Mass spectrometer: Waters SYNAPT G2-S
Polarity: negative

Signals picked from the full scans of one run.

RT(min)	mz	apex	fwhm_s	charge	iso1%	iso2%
13.67	135.045	3.8e2	28	-	-	-
13.67	631.186	3.4e2	25	-	-	-
13.73	207.994	2.0e3	25	2	28	-
13.73	320.036	1.4e3	25	-	-	-
13.73	212.986	9.9e2	20	-	-	-
13.73	215.992	8.4e2	16	-	-	-
13.73	149.994	7.3e2	32	-	-	-
13.73	425.896	6.5e2	21	-	-	-
13.73	208.991	6.4e2	28	-	-	-
13.73	213.975	6.2e2	20	-	-	-
13.73	326.904	5.4e2	32	-	-	-
13.73	173.998	5.3e2	20	-	-	-
13.73	274.986	4.2e2	17	-	-	-
13.73	336.030	4.0e2	25	-	-	-
13.73	201.497	3.8e2	16	-	-	-
13.73	203.936	2.5e2	28	-	-	-
13.81	240.911	1.1e3	28	-	-	-
13.81	199.007	7.5e2	25	-	-	-
13.81	254.857	5.4e2	40	-	-	-
13.81	438.978	4.5e2	28	-	-	-
13.81	206.973	3.5e2	23	-	-	-
13.81	396.889	3.2e2	28	-	-	-
13.81	373.861	2.0e2	25	-	-	-
13.87	196.885	9.5e2	53	-	-	-
13.87	263.864	6.1e2	28	-	-	-
13.87	170.890	3.8e2	48	-	-	-
13.87	534.842	3.5e2	48	-	-	-
13.87	225.897	3.4e2	40	-	-	-
13.87	342.827	2.7e2	32	-	-	-
13.87	543.761	2.3e2	51	-	-	-
13.87	312.174	2.1e2	32	-	-	-
13.95	244.885	8.7e2	36	-	-	-
13.95	146.932	6.0e2	15	-	-	-
13.95	382.838	4.7e2	64	-	-	-
13.95	394.894	3.3e2	28	-	-	-
13.95	193.918	3.1e2	32	-	-	-
13.95	391.846	2.9e2	23	-	-	-
13.95	188.934	2.5e2	23	-	-	-
13.95	387.831	2.3e2	40	-	-	-
13.95	407.816	2.3e2	56	-	-	-
14.00	352.854	2.1e3	43	-	-	-
14.00	307.856	9.0e2	45	-	-	-
14.00	270.830	8.3e2	60	-	-	-
14.00	151.887	7.8e2	51	-	-	-
14.00	168.890	7.1e2	60	-	-	-
14.00	247.856	6.3e2	61	-	-	-
14.00	341.865	4.1e2	40	-	-	-
14.00	346.842	3.7e2	25	-	-	-
14.00	390.783	3.6e2	40	-	-	-
14.00	339.829	3.4e2	32	-	-	-
14.00	410.785	2.8e2	28	-	-	-
14.00	357.873	2.8e2	51	-	-	-
14.00	529.796	2.5e2	32	-	-	-
14.00	318.879	2.4e2	25	-	-	-
14.06	197.893	1.2e3	76	-	-	-
14.06	430.774	9.2e2	40	-	-	-
14.06	391.823	9.1e2	33	-	-	-
14.06	227.884	5.2e2	43	-	-	-
14.06	549.779	4.4e2	40	-	-	-
14.06	330.844	3.9e2	36	-	-	-
14.06	415.784	3.4e2	36	-	-	-
14.06	190.874	3.3e2	56	-	-	-
14.06	523.768	2.8e2	36	-	-	-
14.06	242.885	2.5e2	28	-	-	-
14.06	339.919	2.5e2	32	-	-	-
14.06	429.794	2.0e2	20	-	-	-
14.14	315.826	8.4e2	43	-	-	-
14.14	247.839	8.3e2	40	-	-	-
14.14	426.798	8.2e2	43	-	-	-
14.14	422.823	4.5e2	32	-	-	-
14.14	262.870	4.3e2	25	-	-	-
14.14	566.749	3.8e2	35	-	-	-
14.14	465.784	3.5e2	48	-	-	-
14.14	330.817	3.0e2	20	-	-	-
14.14	508.769	2.8e2	53	-	-	-
14.14	539.791	2.8e2	32	-	-	-
14.14	417.849	2.7e2	36	-	-	-
14.14	495.843	2.6e2	36	-	-	-
14.14	692.788	1.8e2	28	-	-	-
14.20	358.810	7.7e2	28	-	-	-
14.20	359.852	5.5e2	51	-	-	-
14.20	388.804	5.1e2	23	-	-	-
14.20	531.757	3.3e2	44	-	-	-
14.20	594.858	3.1e2	36	-	-	-
14.20	483.785	3.0e2	44	-	-	-
14.20	378.860	3.0e2	32	-	-	-
14.20	149.928	2.7e2	40	-	-	-
14.20	447.807	2.5e2	36	-	-	-
14.28	279.858	5.7e2	48	-	-	-
14.28	601.823	5.0e2	28	-	-	-
14.28	349.862	3.9e2	43	-	-	-
14.28	475.772	2.7e2	32	-	-	-
14.33	365.809	6.7e2	56	-	-	-
14.33	256.911	3.3e2	16	-	-	-
14.33	383.814	3.1e2	48	-	-	-
14.33	506.771	3.1e2	51	-	-	-
14.33	458.819	2.8e2	32	-	-	-
14.33	271.837	2.6e2	28	-	-	-
14.33	497.785	2.4e2	48	-	-	-
14.33	471.803	2.2e2	41	-	-	-
14.33	401.833	2.1e2	15	-	-	-
14.41	340.868	6.3e2	23	-	-	-
14.41	517.809	4.3e2	61	-	-	-
14.41	532.822	2.4e2	16	-	-	-
14.41	565.749	2.2e2	25	-	-	-
14.41	375.845	2.2e2	36	-	-	-
14.41	402.803	2.0e2	23	-	-	-
14.47	459.812	4.8e2	60	-	-	-
14.47	556.818	4.0e2	60	-	-	-
14.47	415.788	3.3e2	25	-	-	-
14.47	559.795	2.8e2	51	-	-	-
14.47	231.932	2.6e2	28	-	-	-
14.47	469.819	2.1e2	36	-	-	-
14.53	455.780	3.1e2	28	-	-	-
14.53	591.753	2.2e2	28	-	-	-
14.61	581.818	1.9e2	40	-	-	-
14.66	187.881	1.9e2	20	-	-	-
